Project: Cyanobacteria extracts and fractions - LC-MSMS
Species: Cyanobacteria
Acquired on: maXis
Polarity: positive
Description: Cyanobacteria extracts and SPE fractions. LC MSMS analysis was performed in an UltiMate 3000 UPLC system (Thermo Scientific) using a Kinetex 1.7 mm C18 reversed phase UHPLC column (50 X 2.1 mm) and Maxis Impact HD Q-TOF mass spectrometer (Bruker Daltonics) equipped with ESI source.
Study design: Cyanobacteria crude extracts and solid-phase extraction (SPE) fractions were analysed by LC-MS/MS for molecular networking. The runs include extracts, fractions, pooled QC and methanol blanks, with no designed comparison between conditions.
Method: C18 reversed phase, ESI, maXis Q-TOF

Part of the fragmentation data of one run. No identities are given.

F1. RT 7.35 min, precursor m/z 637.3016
strong (>30%): 550.254 551.256 595.256 596.260 637.305
medium (5-30%): 242.832 477.225 503.240 533.261 536.243 548.235 549.249 552.265 553.281 595.188 607.281 635.140 635.274 635.425
weak (<5%): 79.024 226.931 594.243

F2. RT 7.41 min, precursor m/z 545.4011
strong (>30%): 545.401
medium (5-30%): 134.980
weak (<5%): 128.928 158.941 429.991 487.182 500.246 513.256 543.261 543.379

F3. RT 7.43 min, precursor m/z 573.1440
strong (>30%): 573.146
weak (<5%): 139.087 184.868 346.782 357.062 375.215 517.251 527.240 570.496 571.500

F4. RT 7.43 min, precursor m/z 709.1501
strong (>30%): 709.149
medium (5-30%): 184.869 204.044 299.052 573.139 707.149
weak (<5%): 450.845

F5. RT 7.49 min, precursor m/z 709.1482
strong (>30%): 709.152
weak (<5%): 201.145 707.167 707.403

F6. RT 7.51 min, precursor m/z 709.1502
strong (>30%): 709.148
medium (5-30%): 200.936 707.167
weak (<5%): 242.830 678.434 692.138

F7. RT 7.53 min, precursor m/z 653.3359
strong (>30%): 579.252 653.332
medium (5-30%): 184.876 226.934 465.224 503.244 504.238 509.283 535.273 536.274 552.268 553.274 573.416 580.261 581.269 609.343 610.349
weak (<5%): 200.935 373.180 421.227 551.270 554.272

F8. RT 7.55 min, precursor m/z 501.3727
strong (>30%): 501.374
medium (5-30%): 158.941 184.869 252.861 498.507
weak (<5%): 128.930 164.912 185.874 284.801 471.353

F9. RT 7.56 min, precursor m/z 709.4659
strong (>30%): 709.468
weak (<5%): 158.944 184.870 414.764 421.097 434.749 691.306 707.484

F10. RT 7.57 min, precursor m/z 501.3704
strong (>30%): 501.373
medium (5-30%): 158.940 184.868 252.865
weak (<5%): 80.917 90.947 185.870 294.857

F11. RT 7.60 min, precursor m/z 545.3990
strong (>30%): 545.401
medium (5-30%): 184.870 258.170
weak (<5%): 105.045 226.865 229.108 286.805 294.860 386.249 515.231

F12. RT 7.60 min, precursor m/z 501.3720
strong (>30%): 501.375
medium (5-30%): 184.869 185.870 252.865
weak (<5%): 224.868 226.936 320.848 498.495 499.366

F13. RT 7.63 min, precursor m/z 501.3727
strong (>30%): 501.372
medium (5-30%): 158.940 184.870 252.862
weak (<5%): 128.925 498.497

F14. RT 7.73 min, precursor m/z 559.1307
strong (>30%): 559.130
medium (5-30%): 140.047 184.870 242.834 490.334 557.398

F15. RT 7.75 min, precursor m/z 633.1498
strong (>30%): 633.150
weak (<5%): 184.868 224.046 225.026 226.860 284.800 284.994 301.049 355.055 356.059 357.062 374.094 446.707 631.138 631.450

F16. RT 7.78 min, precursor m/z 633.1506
strong (>30%): 633.150
weak (<5%): 223.048 224.048 225.030 225.043 268.985 281.039 284.997 285.997 286.996 299.051 300.051 301.048 355.061 356.062 357.059 358.060 359.020 360.020 361.019 373.090 431.081

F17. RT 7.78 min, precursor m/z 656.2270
strong (>30%): 223.047 284.997 355.061 356.061
medium (5-30%): 73.016 167.035 211.000 224.051 225.027 239.082 281.036 299.050 357.060 359.016 371.092 372.099 373.094 429.076 467.101 468.101 541.119 543.113

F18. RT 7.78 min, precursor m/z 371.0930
strong (>30%): 266.986 284.997 299.049
medium (5-30%): 73.015 91.029 149.022 167.034 225.026 267.986 268.966 281.038 283.019 285.998 286.995 300.051 301.047 303.009 355.060
weak (<5%): 250.954 265.007 269.965 282.040

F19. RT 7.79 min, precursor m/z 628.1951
strong (>30%): 223.047 284.997 299.050 355.061 356.062
medium (5-30%): 73.015 149.022 224.048 225.028 266.986 281.039 285.998 297.070 300.051 301.049 341.008 357.060 359.020 360.021 371.092 372.094 429.083

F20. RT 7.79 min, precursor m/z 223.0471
strong (>30%): 190.982 207.015 208.994
medium (5-30%): 151.001 169.013 191.983 192.980 208.015 209.995 210.992
weak (<5%): 73.015 189.004 196.957

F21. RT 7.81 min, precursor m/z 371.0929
strong (>30%): 266.985 284.997 299.050
medium (5-30%): 73.015 91.029 149.022 167.034 225.028 267.986 268.966 269.966 281.038 283.019 285.998 286.995 300.051 301.048 303.009 355.060
weak (<5%): 250.953 265.006 270.963

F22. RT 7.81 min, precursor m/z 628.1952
strong (>30%): 223.047 284.997 299.050 355.061 356.062
medium (5-30%): 73.015 149.022 167.035 224.048 225.027 266.986 281.038 285.998 297.071 300.051 341.009 357.059 359.020 360.020 371.093 372.094 429.083

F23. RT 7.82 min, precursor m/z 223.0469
strong (>30%): 190.982 207.015 208.994
medium (5-30%): 151.002 169.015 191.983 192.980 196.957 208.015 209.995 210.992
weak (<5%): 73.015 132.990 189.003 214.969

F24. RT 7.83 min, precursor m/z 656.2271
strong (>30%): 223.048 355.061
medium (5-30%): 211.004 225.025 239.079 281.038 284.998 285.026 285.997 299.049 300.050 341.007 356.061 357.058 359.019 360.017 371.093 372.090 373.084 429.081 467.098 541.114

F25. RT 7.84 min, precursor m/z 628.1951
strong (>30%): 223.047 284.997 299.050 355.061 356.061
medium (5-30%): 73.015 167.034 224.048 225.028 266.986 281.038 285.997 297.070 300.051 301.048 341.008 357.059 359.019 360.020 371.093 373.085 429.081

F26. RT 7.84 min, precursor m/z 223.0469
strong (>30%): 190.982 207.015 208.994
medium (5-30%): 73.015 169.014 189.003 191.983 192.980 208.015 209.994 210.991
weak (<5%): 151.002 180.960 196.957 214.968

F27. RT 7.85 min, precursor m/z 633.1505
strong (>30%): 633.150
weak (<5%): 223.046 224.048 225.041 284.996 286.995 299.052 301.049 355.060 356.062 357.060 358.063 361.021

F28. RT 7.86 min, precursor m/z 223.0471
strong (>30%): 190.982 207.015 208.994
medium (5-30%): 169.017 191.984 192.983 196.956 208.015 209.995 210.992
weak (<5%): 73.015 132.992 151.001 180.959 189.002

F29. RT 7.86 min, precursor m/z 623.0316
strong (>30%): 477.986 540.003 623.032
medium (5-30%): 289.930 331.943 351.951 355.061 393.962 413.970 415.967 455.983 457.980 475.991 541.006 558.015
weak (<5%): 329.949 353.947 395.960 478.983

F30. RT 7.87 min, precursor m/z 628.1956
strong (>30%): 223.047 284.997 299.049 355.061 356.061
medium (5-30%): 73.016 167.035 207.014 224.047 225.026 266.986 281.039 285.999 297.071 300.051 341.009 357.061 359.021 360.022 371.092 373.079 429.083

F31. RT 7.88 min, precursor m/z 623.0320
strong (>30%): 540.004 623.032
medium (5-30%): 289.931 331.944 351.950 393.963 413.970 415.966 455.983 457.979 475.990 477.985 541.008 558.014
weak (<5%): 269.922 355.059 478.982

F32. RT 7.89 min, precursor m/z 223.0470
strong (>30%): 190.982 207.014 208.994
medium (5-30%): 73.016 151.002 155.953 169.015 191.984 208.012 209.996 214.968
weak (<5%): 162.946 189.002 192.985 194.977 210.990

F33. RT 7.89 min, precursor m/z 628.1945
strong (>30%): 223.047 284.996 299.051 355.060
medium (5-30%): 149.022 184.868 207.014 224.049 225.026 226.028 266.985 281.037 285.998 300.051 301.048 341.010 356.061 357.061 358.058 359.020 371.092 372.095

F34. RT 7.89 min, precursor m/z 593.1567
strong (>30%): 284.996 299.052 355.061
medium (5-30%): 149.020 184.869 221.069 239.078 240.081 266.988 281.039 285.996 287.000 300.050 303.010 344.968 356.062 357.059 400.979 417.026 418.990 419.990 590.430

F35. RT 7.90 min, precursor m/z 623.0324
strong (>30%): 477.985 540.004 623.032
medium (5-30%): 289.931 331.943 351.952 393.964 413.970 415.967 455.981 475.990 541.005 558.016
weak (<5%): 290.915 333.939 353.944 395.962 457.976 478.983 559.018

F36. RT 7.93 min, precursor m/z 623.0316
strong (>30%): 477.985 540.004 623.032
medium (5-30%): 289.932 331.943 351.952 393.963 413.970 415.967 455.983 457.978 475.990 541.005 558.015
weak (<5%): 291.927 311.938 353.945 478.988

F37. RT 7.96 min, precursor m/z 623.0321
strong (>30%): 477.985 540.004 558.014 623.032
medium (5-30%): 289.931 331.944 351.952 393.962 413.970 415.967 455.981 457.978 475.989 541.005
weak (<5%): 353.946 373.955 395.963 478.983

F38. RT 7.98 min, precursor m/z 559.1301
strong (>30%): 559.130
medium (5-30%): 90.947 158.941 184.868 216.906 283.251 284.801 300.058 310.913 346.777 352.805 353.791 517.803

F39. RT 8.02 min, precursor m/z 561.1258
strong (>30%): 559.132 561.126
medium (5-30%): 184.869 284.803 310.301 559.388 559.512
weak (<5%): 226.022 347.776 393.286

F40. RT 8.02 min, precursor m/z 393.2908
strong (>30%): 149.001 393.290
medium (5-30%): 90.947 150.005 167.011 184.868 281.156
weak (<5%): 145.078 177.067 202.883

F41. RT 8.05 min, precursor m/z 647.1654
strong (>30%): 647.167
weak (<5%): 140.043 184.873 264.256 284.803 339.181 346.782 357.060 374.794 433.425 446.700 521.505 643.585

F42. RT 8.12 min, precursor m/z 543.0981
strong (>30%): 543.097
medium (5-30%): 540.533
weak (<5%): 182.877 184.868 200.939 205.047 225.028 252.862 256.250 283.253 284.282 299.049 311.286 312.291 346.781 541.540

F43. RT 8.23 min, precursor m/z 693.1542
strong (>30%): 693.156
medium (5-30%): 184.871 284.803 352.791
weak (<5%): 140.040 190.879 225.027 226.933 302.816 320.854 343.770 346.776 353.799 446.706 633.151 689.518

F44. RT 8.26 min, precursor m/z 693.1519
strong (>30%): 184.871 190.881 191.884 281.036 282.805 284.800 299.050 302.816 346.781 352.791
medium (5-30%): 90.949 158.942 287.000 301.048 342.766 344.753 356.053 373.092 446.708 690.486

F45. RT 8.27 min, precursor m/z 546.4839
strong (>30%): 184.870 280.252 292.248 298.263 546.483
medium (5-30%): 177.144 185.868 200.839 226.861 262.240 268.249 281.260 284.801 293.256 528.470

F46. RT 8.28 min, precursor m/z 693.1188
strong (>30%): 693.119
weak (<5%): 147.041 162.888 184.870 190.880 226.939 284.800 285.799 302.808 320.853 346.782 352.796 356.060 415.032 420.841 493.327 494.327 691.470

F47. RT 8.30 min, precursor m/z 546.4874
strong (>30%): 184.869 280.252 298.263 299.269 546.492
medium (5-30%): 132.966 210.165 252.864 264.236 268.247 281.252 284.805 292.254 293.251 362.812 494.000 528.476

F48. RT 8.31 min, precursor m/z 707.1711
strong (>30%): 707.170
weak (<5%): 223.048 225.044 281.040 284.997 286.997 297.072 299.050 300.050 301.047 355.061 356.063 357.060 358.062 359.017 360.017 361.017 372.092 373.091 430.082 431.083

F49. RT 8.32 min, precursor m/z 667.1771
strong (>30%): 341.008 355.061 359.020 360.020
medium (5-30%): 73.015 147.043 149.022 167.034 221.068 225.026 239.079 266.985 284.998 299.050 342.009 343.002 356.062 361.017 418.990 429.083 430.083 431.080

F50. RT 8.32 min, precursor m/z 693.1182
strong (>30%): 358.060 693.123
medium (5-30%): 209.014 225.046 286.994 287.994 288.994 302.049 342.016 343.004 356.057 357.059 359.061 360.067 361.019 362.018 363.018 364.021 432.078 433.075 691.205 691.468

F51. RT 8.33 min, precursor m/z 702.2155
strong (>30%): 223.047 299.050 355.061 356.062 359.020
medium (5-30%): 149.022 167.034 224.047 225.027 266.985 281.038 284.998 297.070 300.051 341.008 357.059 360.020 371.093 372.094 429.083 430.084 445.115

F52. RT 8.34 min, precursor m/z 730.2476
strong (>30%): 223.047 285.025 355.061 359.020 429.083 467.097 541.118
medium (5-30%): 149.022 225.025 284.998 299.050 341.007 356.060 357.060 360.020 361.018 371.093 430.083 468.098 469.096 542.119 543.119

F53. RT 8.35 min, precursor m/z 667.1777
strong (>30%): 341.008 355.061 359.020 360.020
medium (5-30%): 73.015 147.043 149.022 167.034 221.068 225.027 239.079 266.986 281.038 284.997 299.050 342.009 343.002 356.062 361.018 429.083 430.084 431.081

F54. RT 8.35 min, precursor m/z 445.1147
strong (>30%): 149.022 167.035 225.027 341.008 359.019 360.020
medium (5-30%): 73.015 91.028 147.043 150.023 168.035 207.014 223.049 226.027 284.996 299.050 324.976 325.977 342.009 342.991 343.990 361.017

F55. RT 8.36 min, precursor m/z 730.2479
strong (>30%): 223.048 299.051 355.061 356.062 359.020 429.082 467.097 541.119
medium (5-30%): 167.034 225.027 239.081 284.998 285.023 341.008 357.059 360.020 361.018 371.093 430.083 431.080 468.099 542.122

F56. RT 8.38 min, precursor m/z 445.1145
strong (>30%): 147.043 149.022 167.035 225.027 341.008 359.019 360.020
medium (5-30%): 73.015 91.028 150.023 168.035 207.014 223.047 226.027 227.023 299.051 324.977 325.976 342.009 342.989 343.989 361.018

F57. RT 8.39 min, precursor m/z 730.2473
strong (>30%): 223.048 285.026 299.049 355.062 356.060 359.021 360.018 429.082 467.095 469.097 541.118 542.117
medium (5-30%): 149.020 225.028 284.994 341.004 357.058 361.014 371.095 430.088 431.079 468.097

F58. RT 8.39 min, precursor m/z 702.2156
strong (>30%): 223.047 299.050 355.061 356.061 359.020
medium (5-30%): 149.022 167.034 224.048 225.027 266.984 281.039 284.997 285.998 297.071 300.052 341.008 357.058 360.020 371.092 372.093 429.082 430.083

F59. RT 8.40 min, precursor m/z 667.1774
strong (>30%): 341.008 359.020 360.020
medium (5-30%): 73.015 147.043 149.022 167.034 221.068 225.027 239.079 266.984 281.038 284.997 299.049 342.010 343.000 355.061 356.062 357.058 361.018 429.084 430.084

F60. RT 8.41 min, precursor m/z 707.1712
strong (>30%): 707.171
weak (<5%): 223.048 224.048 225.032 225.041 284.997 285.999 286.995 299.051 300.051 301.048 355.062 356.063 357.060 358.059 359.022 360.021 361.016 371.091 373.089 429.083 431.082

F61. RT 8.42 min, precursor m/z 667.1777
strong (>30%): 341.008 355.060 359.019 360.020 429.083
medium (5-30%): 73.015 147.042 149.022 167.034 221.068 225.026 239.079 266.984 284.996 299.049 342.008 343.000 356.064 361.017 418.987 430.082 431.082

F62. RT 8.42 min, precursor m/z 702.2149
strong (>30%): 223.047 299.050 355.061 359.020
medium (5-30%): 167.035 224.047 225.027 266.985 281.039 284.997 297.069 300.051 341.008 356.061 357.059 360.021 361.018 371.093 372.094 429.083 430.083 445.114

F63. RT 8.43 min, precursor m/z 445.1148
strong (>30%): 149.023 167.034 225.026 341.007 342.991 359.019
medium (5-30%): 73.015 91.028 147.044 168.036 184.869 207.013 223.044 227.020 284.998 324.971 325.969 342.008 343.987 360.020 361.018 443.296
